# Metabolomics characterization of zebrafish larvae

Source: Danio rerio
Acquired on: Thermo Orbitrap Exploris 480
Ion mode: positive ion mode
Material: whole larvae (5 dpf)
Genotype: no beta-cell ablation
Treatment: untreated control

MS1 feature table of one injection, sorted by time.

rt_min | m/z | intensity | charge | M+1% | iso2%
2.31 | 332.170 | 8.9e4 | - | - | -
2.31 | 502.338 | 8.7e4 | - | - | -
2.33 | 244.154 | 1.6e5 | - | - | -
2.33 | 314.196 | 1.6e5 | - | - | -
2.33 | 326.232 | 1.1e5 | - | - | -
2.33 | 382.244 | 1.1e5 | - | - | -
2.34 | 327.134 | 2.3e5 | - | - | -
2.34 | 332.280 | 1.4e5 | - | - | -
2.34 | 324.275 | 1.2e5 | - | - | -
2.35 | 294.227 | 8.0e5 | - | - | -
2.35 | 171.138 | 7.8e5 | 1 | 17 | -
2.35 | 271.101 | 6.8e5 | 1 | 16 | -
2.35 | 255.159 | 4.7e5 | - | - | -
2.35 | 432.252 | 4.6e5 | 1 | 19 | -
2.35 | 775.652 | 4.6e5 | - | - | -
2.35 | 426.306 | 3.9e5 | 1 | 26 | -
2.35 | 277.201 | 3.4e5 | - | - | -
2.35 | 272.185 | 3.2e5 | - | - | -
2.35 | 270.243 | 3.2e5 | - | - | -
2.35 | 292.121 | 2.8e5 | - | - | -
2.35 | 256.227 | 2.6e5 | - | - | -
2.35 | 239.128 | 2.4e5 | - | - | -
2.35 | 212.118 | 2.4e5 | - | - | -
2.35 | 774.648 | 2.4e5 | - | - | -
2.35 | 235.169 | 1.9e5 | - | - | -
2.35 | 331.131 | 1.9e5 | - | - | -
2.35 | 418.235 | 1.9e5 | - | - | -
2.35 | 203.179 | 1.8e5 | - | - | -
2.35 | 297.170 | 1.5e5 | - | - | -
2.35 | 330.228 | 1.4e5 | - | - | -
2.35 | 330.191 | 1.2e5 | - | - | -
2.35 | 324.202 | 1.2e5 | - | - | -
2.35 | 310.237 | 1.1e5 | - | - | -
2.35 | 307.248 | 1.0e5 | - | - | -
2.36 | 368.264 | 8.3e5 | 1 | 19 | -
2.36 | 173.154 | 3.9e5 | - | - | -
2.36 | 279.232 | 3.9e5 | 1 | 26 | -
2.36 | 211.169 | 3.6e5 | - | - | -
2.36 | 97.836 | 3.5e5 | - | - | -
2.36 | 291.195 | 3.3e5 | - | - | -
2.36 | 242.211 | 3.2e5 | - | - | -
2.36 | 193.159 | 3.2e5 | - | - | -
2.36 | 370.122 | 3.2e5 | - | - | -
2.36 | 175.148 | 2.2e5 | - | - | -
2.36 | 239.139 | 2.0e5 | - | - | -
2.36 | 338.163 | 2.0e5 | - | - | -
2.36 | 351.238 | 1.8e5 | - | - | -
2.36 | 738.507 | 1.7e5 | - | - | -
2.36 | 97.947 | 1.6e5 | - | - | -
2.36 | 546.363 | 1.3e5 | - | - | -
2.36 | 230.139 | 1.1e5 | - | - | -
2.36 | 184.060 | 1.1e5 | - | - | -
2.37 | 356.280 | 7.6e5 | 1 | 25 | -
2.37 | 854.496 | 7.1e5 | 1 | 52 | -
2.37 | 400.306 | 6.7e5 | 1 | 22 | -
2.37 | 773.645 | 1.0e5 | - | - | -
2.37 | 280.249 | 9.7e4 | - | - | -
2.38 | 298.274 | 7.9e5 | 1 | 19 | -
2.38 | 371.101 | 7.3e5 | 1 | 31 | -
2.38 | 183.078 | 6.9e5 | - | - | -
2.38 | 584.605 | 5.8e5 | - | - | -
2.38 | 253.155 | 5.4e5 | 1 | 16 | -
2.38 | 294.264 | 3.8e5 | - | - | -
2.38 | 445.120 | 3.6e5 | 1 | 38 | -
2.38 | 294.243 | 3.5e5 | 1 | 21 | -
2.38 | 254.175 | 2.9e5 | - | - | -
2.38 | 246.170 | 2.7e5 | - | - | -
2.38 | 255.123 | 2.6e5 | - | - | -
2.38 | 211.133 | 2.6e5 | - | - | -
2.38 | 293.196 | 2.5e5 | - | - | -
2.38 | 279.093 | 2.4e5 | - | - | -
2.38 | 226.180 | 2.3e5 | - | - | -
2.38 | 322.078 | 2.2e5 | - | - | -
2.38 | 266.196 | 2.1e5 | - | - | -
2.38 | 277.237 | 2.1e5 | - | - | -
2.38 | 312.253 | 2.0e5 | - | - | -
2.38 | 279.159 | 1.9e5 | - | - | -
2.38 | 193.122 | 1.8e5 | - | - | -
2.38 | 181.122 | 1.7e5 | - | - | -
2.38 | 167.107 | 1.5e5 | - | - | -
2.38 | 852.519 | 1.4e5 | - | - | -
2.38 | 320.207 | 1.4e5 | - | - | -
2.38 | 338.290 | 1.4e5 | - | - | -
2.38 | 235.133 | 1.3e5 | - | - | -
2.38 | 316.175 | 1.3e5 | - | - | -
2.38 | 262.165 | 1.3e5 | - | - | -
2.38 | 383.279 | 1.3e5 | - | - | -
2.38 | 143.107 | 1.3e5 | - | - | -
2.38 | 263.237 | 1.2e5 | - | - | -
2.38 | 167.055 | 1.2e5 | - | - | -
2.38 | 230.175 | 1.1e5 | - | - | -
2.38 | 224.063 | 1.1e5 | - | - | -
2.38 | 351.216 | 1.1e5 | - | - | -
2.38 | 149.045 | 1.0e5 | - | - | -
2.38 | 213.148 | 9.7e4 | - | - | -
2.38 | 803.676 | 9.6e4 | - | - | -
2.38 | 321.264 | 9.5e4 | - | - | -
2.38 | 460.194 | 9.4e4 | - | - | -
2.38 | 374.217 | 9.3e4 | - | - | -
2.38 | 229.180 | 9.2e4 | - | - | -
2.38 | 271.202 | 8.9e4 | - | - | -
2.39 | 297.082 | 8.3e5 | 1 | 20 | 14
2.39 | 463.131 | 7.7e5 | 1 | 39 | 26
2.39 | 480.157 | 7.0e5 | 1 | 47 | 24
2.39 | 308.280 | 3.8e5 | - | - | -
2.39 | 227.128 | 3.0e5 | - | - | -
2.39 | 310.222 | 2.6e5 | - | - | -
2.39 | 291.253 | 2.5e5 | - | - | -
2.39 | 299.062 | 2.4e5 | - | - | -
2.39 | 286.165 | 2.1e5 | - | - | -
2.39 | 197.154 | 2.1e5 | - | - | -
2.39 | 221.154 | 2.0e5 | - | - | -
2.39 | 212.164 | 2.0e5 | - | - | -
2.39 | 332.207 | 1.9e5 | - | - | -
2.39 | 400.233 | 1.8e5 | - | - | -
2.39 | 207.138 | 1.7e5 | - | - | -
2.39 | 123.080 | 1.6e5 | - | - | -
2.39 | 285.170 | 1.6e5 | - | - | -
2.39 | 284.222 | 1.6e5 | - | - | -
2.39 | 300.111 | 1.4e5 | - | - | -
2.39 | 278.248 | 1.3e5 | - | - | -
2.39 | 354.285 | 1.2e5 | - | - | -
2.39 | 335.102 | 1.2e5 | - | - | -
2.39 | 314.269 | 1.2e5 | - | - | -
2.39 | 335.279 | 1.1e5 | - | - | -
2.39 | 219.138 | 1.1e5 | - | - | -
2.39 | 190.071 | 1.1e5 | - | - | -
2.39 | 295.154 | 9.7e4 | - | - | -
2.39 | 163.112 | 9.3e4 | - | - | -
2.39 | 219.174 | 9.0e4 | - | - | -
2.39 | 281.138 | 8.9e4 | - | - | -
2.40 | 280.263 | 6.1e5 | 1 | 22 | -
2.40 | 239.164 | 5.6e5 | - | - | -
2.40 | 654.332 | 5.4e5 | 1 | 38 | -
2.40 | 301.119 | 3.3e5 | - | - | -
2.40 | 269.138 | 3.3e5 | - | - | -
2.40 | 269.211 | 2.8e5 | - | - | -
2.40 | 856.508 | 2.7e5 | - | - | -
2.40 | 440.358 | 2.4e5 | - | - | -
2.40 | 302.196 | 2.3e5 | - | - | -
2.40 | 257.175 | 2.2e5 | - | - | -
2.40 | 352.306 | 2.1e5 | - | - | -
2.40 | 179.143 | 2.0e5 | - | - | -
2.40 | 396.332 | 1.9e5 | - | - | -
2.40 | 179.064 | 1.8e5 | - | - | -
2.40 | 382.280 | 1.8e5 | - | - | -
2.40 | 522.249 | 1.5e5 | - | - | -
2.40 | 251.128 | 1.4e5 | - | - | -
2.40 | 254.248 | 1.4e5 | - | - | -
2.40 | 161.132 | 1.4e5 | - | - | -
2.40 | 248.059 | 1.3e5 | - | - | -
2.40 | 299.103 | 1.3e5 | - | - | -
2.40 | 764.552 | 1.3e5 | - | - | -
2.40 | 368.210 | 1.2e5 | - | - | -
2.40 | 195.102 | 1.2e5 | - | - | -
2.40 | 420.278 | 1.2e5 | - | - | -
2.40 | 257.138 | 1.1e5 | - | - | -
2.40 | 315.180 | 9.9e4 | - | - | -
2.40 | 225.060 | 9.8e4 | - | - | -
2.40 | 590.390 | 9.5e4 | - | - | -
2.40 | 739.510 | 9.4e4 | - | - | -
2.40 | 336.137 | 9.0e4 | - | - | -
2.42 | 243.159 | 2.6e5 | - | - | -
2.42 | 637.306 | 2.4e5 | - | - | -
2.42 | 260.149 | 1.8e5 | - | - | -
2.42 | 304.175 | 1.7e5 | - | - | -
2.42 | 373.140 | 1.6e5 | - | - | -
2.42 | 308.153 | 1.5e5 | - | - | -
2.42 | 183.138 | 1.5e5 | - | - | -
2.42 | 216.159 | 1.4e5 | - | - | -
2.42 | 366.194 | 1.4e5 | - | - | -
2.42 | 500.379 | 1.4e5 | - | - | -
2.42 | 310.168 | 1.3e5 | - | - | -
2.42 | 153.091 | 1.3e5 | - | - | -
2.42 | 336.148 | 1.1e5 | - | - | -
2.42 | 370.295 | 1.0e5 | - | - | -
2.42 | 384.148 | 9.5e4 | - | - | -
2.42 | 173.165 | 9.3e4 | - | - | -
2.42 | 165.127 | 9.0e4 | - | - | -
2.43 | 620.437 | 8.2e5 | 1 | 38 | -
2.43 | 664.463 | 6.3e5 | 1 | 38 | -
2.43 | 272.149 | 5.8e5 | 1 | 14 | -
2.43 | 278.142 | 5.2e5 | - | - | -
2.43 | 292.158 | 3.8e5 | - | - | -
2.43 | 708.489 | 3.7e5 | 1 | 35 | -
2.43 | 356.073 | 3.3e5 | - | - | -
2.43 | 409.133 | 3.1e5 | 1 | 27 | -
2.43 | 288.181 | 2.6e5 | - | - | -
2.43 | 484.385 | 2.5e5 | - | - | -
2.43 | 528.411 | 2.5e5 | 1 | 32 | -
2.43 | 572.437 | 2.2e5 | - | - | -
2.43 | 274.201 | 2.0e5 | - | - | -
2.43 | 318.191 | 2.0e5 | - | - | -
2.43 | 422.130 | 2.0e5 | - | - | -
2.43 | 242.175 | 1.9e5 | - | - | -
2.43 | 322.295 | 1.7e5 | - | - | -
2.43 | 220.097 | 1.7e5 | - | - | -
2.43 | 290.196 | 1.6e5 | - | - | -
2.43 | 428.231 | 1.6e5 | - | - | -
2.43 | 260.186 | 1.4e5 | - | - | -
2.43 | 202.107 | 1.2e5 | - | - | -
2.43 | 240.080 | 1.2e5 | - | - | -
2.43 | 288.253 | 1.2e5 | - | - | -
2.43 | 320.188 | 1.1e5 | - | - | -
2.43 | 244.227 | 1.0e5 | - | - | -
2.43 | 305.269 | 9.8e4 | - | - | -
2.44 | 281.175 | 3.5e5 | - | - | -
2.44 | 225.148 | 1.9e5 | - | - | -
2.44 | 230.048 | 1.6e5 | - | - | -
2.45 | 316.212 | 5.6e5 | - | - | -
2.45 | 446.095 | 5.3e5 | 1 | 18 | -
2.45 | 324.238 | 3.6e5 | 1 | 22 | -
2.45 | 213.112 | 2.0e5 | - | - | -
2.45 | 231.123 | 1.3e5 | - | - | -
2.45 | 198.149 | 1.1e5 | - | - | -
2.45 | 346.187 | 1.0e5 | - | - | -
2.45 | 319.193 | 1.0e5 | - | - | -
2.46 | 230.211 | 4.9e5 | - | - | -
2.46 | 620.365 | 3.1e5 | 1 | 43 | -
2.46 | 832.512 | 2.9e5 | 1 | 54 | -
2.46 | 442.337 | 2.8e5 | - | - | -
2.46 | 752.516 | 2.6e5 | 1 | 37 | -
2.46 | 208.170 | 2.3e5 | - | - | -
2.46 | 344.134 | 1.9e5 | - | - | -
2.46 | 202.144 | 1.7e5 | - | - | -
2.46 | 169.122 | 1.2e5 | - | - | -
2.47 | 293.150 | 2.1e5 | - | - | -
2.47 | 317.113 | 1.6e5 | - | - | -
2.47 | 616.464 | 1.5e5 | - | - | -
2.47 | 364.179 | 9.9e4 | - | - | -
2.48 | 313.085 | 3.6e5 | - | - | -
2.48 | 360.238 | 1.9e5 | - | - | -
2.48 | 796.542 | 1.4e5 | - | - | -
2.48 | 598.621 | 1.3e5 | - | - | -
2.48 | 151.112 | 1.0e5 | - | - | -
2.49 | 303.073 | 6.2e5 | - | - | -
2.49 | 290.160 | 5.6e5 | - | - | -
2.49 | 77.039 | 5.5e5 | - | - | -
2.49 | 336.311 | 4.3e5 | 1 | 29 | -
2.49 | 274.111 | 3.9e5 | - | - | -
2.49 | 359.236 | 3.6e5 | - | - | -
2.49 | 363.311 | 3.3e5 | 1 | 36 | -
2.49 | 201.015 | 3.0e5 | - | - | -
2.49 | 263.164 | 2.7e5 | - | - | -
2.49 | 97.065 | 2.7e5 | - | - | -
2.49 | 782.497 | 2.6e5 | 1 | 77 | -
2.49 | 517.331 | 2.6e5 | 1 | 51 | -
2.49 | 272.222 | 2.6e5 | - | - | -
2.49 | 195.138 | 2.5e5 | - | - | -
2.49 | 254.212 | 2.3e5 | - | - | -
2.49 | 229.143 | 2.1e5 | - | - | -
2.49 | 792.518 | 2.0e5 | - | - | -
2.49 | 251.201 | 1.9e5 | - | - | -
2.49 | 407.337 | 1.8e5 | - | - | -
2.49 | 93.057 | 1.7e5 | - | - | -
2.49 | 152.040 | 1.7e5 | - | - | -
2.49 | 181.159 | 1.6e5 | - | - | -
2.49 | 197.117 | 1.6e5 | - | - | -
2.49 | 790.672 | 1.6e5 | - | - | -
2.49 | 750.537 | 1.5e5 | - | - | -
2.49 | 464.283 | 1.4e5 | - | - | -
2.49 | 77.037 | 1.4e5 | - | - | -
2.49 | 264.196 | 1.4e5 | - | - | -
2.49 | 866.621 | 1.3e5 | - | - | -
2.49 | 228.159 | 1.2e5 | - | - | -
2.49 | 706.510 | 1.0e5 | - | - | -
2.49 | 662.485 | 9.9e4 | - | - | -
2.49 | 676.500 | 9.8e4 | - | - | -
2.49 | 329.196 | 9.2e4 | - | - | -
2.49 | 794.565 | 8.7e4 | - | - | -
2.49 | 362.254 | 8.7e4 | - | - | -
2.51 | 380.337 | 7.0e5 | 1 | 28 | -
2.51 | 367.269 | 4.0e5 | - | - | -
2.51 | 343.259 | 3.8e5 | 1 | 36 | -
2.51 | 336.202 | 3.4e5 | - | - | -
2.51 | 319.068 | 3.4e5 | - | - | -
2.51 | 249.170 | 3.1e5 | - | - | -
2.51 | 168.035 | 2.8e5 | - | - | -
2.51 | 223.133 | 2.8e5 | - | - | -
2.51 | 193.101 | 2.8e5 | - | - | -
2.51 | 304.082 | 2.7e5 | - | - | -
2.51 | 285.080 | 2.6e5 | - | - | -
2.51 | 241.143 | 2.1e5 | - | - | -
2.51 | 283.154 | 2.0e5 | - | - | -
2.51 | 371.004 | 2.0e5 | - | - | -
2.51 | 389.251 | 1.9e5 | - | - | -
2.51 | 368.001 | 1.8e5 | - | - | -
2.51 | 177.127 | 1.6e5 | - | - | -
2.51 | 822.595 | 1.5e5 | - | - | -
2.51 | 119.060 | 1.5e5 | - | - | -
2.51 | 335.046 | 1.4e5 | - | - | -
2.51 | 245.138 | 1.4e5 | - | - | -
2.51 | 540.259 | 1.3e5 | - | - | -
2.51 | 403.977 | 1.3e5 | - | - | -
2.51 | 89.835 | 1.3e5 | - | - | -
2.51 | 438.379 | 1.2e5 | - | - | -
2.51 | 278.160 | 1.1e5 | - | - | -
2.51 | 390.249 | 1.1e5 | - | - | -
2.51 | 370.189 | 1.1e5 | - | - | -
2.51 | 830.496 | 1.0e5 | - | - | -
2.51 | 434.275 | 1.0e5 | - | - | -
2.51 | 660.490 | 9.9e4 | - | - | -
2.51 | 414.322 | 9.2e4 | - | - | -
2.51 | 704.517 | 9.0e4 | - | - | -
2.51 | 663.455 | 8.9e4 | - | - | -
2.52 | 898.544 | 6.1e5 | 1 | 56 | -
2.52 | 169.086 | 3.0e5 | - | - | -
2.52 | 621.488 | 2.8e5 | 1 | 32 | -
2.52 | 158.096 | 2.6e5 | - | - | -
2.52 | 198.185 | 2.6e5 | - | - | -
2.52 | 791.675 | 2.6e5 | - | - | -
2.52 | 301.165 | 2.0e5 | - | - | -
2.52 | 599.624 | 1.9e5 | - | - | -
2.52 | 401.980 | 1.5e5 | - | - | -
2.52 | 394.353 | 1.2e5 | - | - | -
2.53 | 151.033 | 6.8e5 | - | - | -
2.53 | 366.003 | 4.7e5 | - | - | -
2.53 | 290.142 | 2.8e5 | - | - | -
2.53 | 251.139 | 2.3e5 | - | - | -
2.53 | 834.602 | 2.0e5 | 1 | 52 | -
2.53 | 832.586 | 1.9e5 | - | - | -
2.53 | 647.503 | 1.8e5 | 1 | 43 | -
2.53 | 271.154 | 1.5e5 | - | - | -
2.53 | 153.099 | 1.5e5 | - | - | -
2.53 | 734.543 | 1.3e5 | - | - | -
2.53 | 121.076 | 1.3e5 | - | - | -
2.53 | 256.227 | 1.2e5 | - | - | -
2.53 | 153.075 | 1.2e5 | - | - | -
2.53 | 526.432 | 1.2e5 | - | - | -
2.53 | 205.122 | 1.1e5 | - | - | -
2.53 | 350.327 | 1.1e5 | - | - | -
2.53 | 95.086 | 9.5e4 | - | - | -
2.53 | 262.165 | 9.3e4 | - | - | -
2.53 | 287.185 | 9.3e4 | - | - | -
2.53 | 479.345 | 9.1e4 | - | - | -
2.54 | 644.495 | 7.0e5 | 1 | 34 | 13
2.54 | 271.101 | 4.1e5 | - | - | -
2.54 | 469.393 | 3.8e5 | - | - | -
2.54 | 319.284 | 2.6e5 | - | - | -
2.54 | 135.055 | 2.3e5 | - | - | -
2.54 | 324.993 | 2.0e5 | - | - | -
2.54 | 778.568 | 1.7e5 | - | - | -
2.54 | 482.301 | 1.7e5 | - | - | -
2.54 | 109.101 | 1.6e5 | - | - | -
2.54 | 820.598 | 1.5e5 | - | - | -
2.54 | 331.129 | 1.4e5 | - | - | -
2.54 | 872.532 | 1.4e5 | - | - | -
2.54 | 296.153 | 1.3e5 | - | - | -
2.54 | 570.458 | 1.1e5 | - | - | -
2.54 | 388.234 | 9.2e4 | - | - | -
2.54 | 173.117 | 9.0e4 | - | - | -
2.55 | 806.570 | 6.8e5 | 1 | 57 | -
2.55 | 155.107 | 2.1e5 | - | - | -
2.55 | 292.176 | 1.3e5 | - | - | -
2.55 | 153.023 | 9.4e4 | - | - | -
2.56 | 884.537 | 7.2e5 | - | - | -
2.56 | 688.521 | 5.3e5 | 1 | 44 | 21
2.56 | 732.549 | 3.5e5 | - | - | -
2.56 | 811.529 | 2.5e5 | - | - | -
2.56 | 606.349 | 2.1e5 | - | - | -
2.56 | 210.103 | 2.1e5 | - | - | -
2.56 | 100.063 | 1.6e5 | - | - | -
2.56 | 557.174 | 1.5e5 | - | - | -
2.56 | 304.212 | 1.4e5 | - | - | -
2.56 | 247.154 | 1.3e5 | - | - | -
2.56 | 482.405 | 1.2e5 | - | - | -
2.56 | 340.129 | 9.5e4 | - | - | -
2.56 | 294.137 | 9.4e4 | - | - | -
2.56 | 265.128 | 9.1e4 | - | - | -
2.56 | 276.126 | 8.8e4 | - | - | -
2.56 | 100.175 | 8.7e4 | - | - | -
2.57 | 857.517 | 5.8e5 | 1 | 51 | -
2.57 | 786.601 | 3.0e5 | 1 | 54 | -
2.57 | 183.101 | 2.6e5 | - | - | -
2.57 | 776.573 | 1.7e5 | 1 | 52 | -
2.57 | 204.105 | 1.5e5 | - | - | -
2.57 | 85.076 | 1.3e5 | - | - | -
2.57 | 463.343 | 1.2e5 | - | - | -
2.57 | 256.176 | 9.4e4 | - | - | -
2.58 | 82.053 | 2.8e5 | - | - | -
2.58 | 256.264 | 2.0e5 | - | - | -
2.58 | 258.206 | 1.7e5 | - | - | -
2.58 | 780.553 | 1.2e5 | 1 | 67 | -
2.58 | 344.228 | 1.1e5 | - | - | -
2.58 | 239.149 | 9.4e4 | - | - | -
2.59 | 788.617 | 7.1e5 | 1 | 46 | 20
2.59 | 257.222 | 6.0e5 | 1 | 11 | -
2.59 | 822.528 | 4.5e5 | 1 | 51 | -
2.59 | 649.519 | 4.1e5 | 1 | 49 | -
2.59 | 372.102 | 3.6e5 | - | - | -
2.59 | 228.079 | 3.0e5 | - | - | -
2.59 | 355.070 | 2.8e5 | - | - | -
2.59 | 240.196 | 2.7e5 | - | - | -
2.59 | 345.220 | 2.6e5 | - | - | -
2.59 | 373.098 | 2.0e5 | - | - | -
2.59 | 202.180 | 1.6e5 | - | - | -
2.59 | 336.326 | 1.5e5 | - | - | -
2.59 | 370.280 | 1.4e5 | - | - | -
2.59 | 441.330 | 1.4e5 | - | - | -
2.59 | 300.202 | 1.2e5 | - | - | -
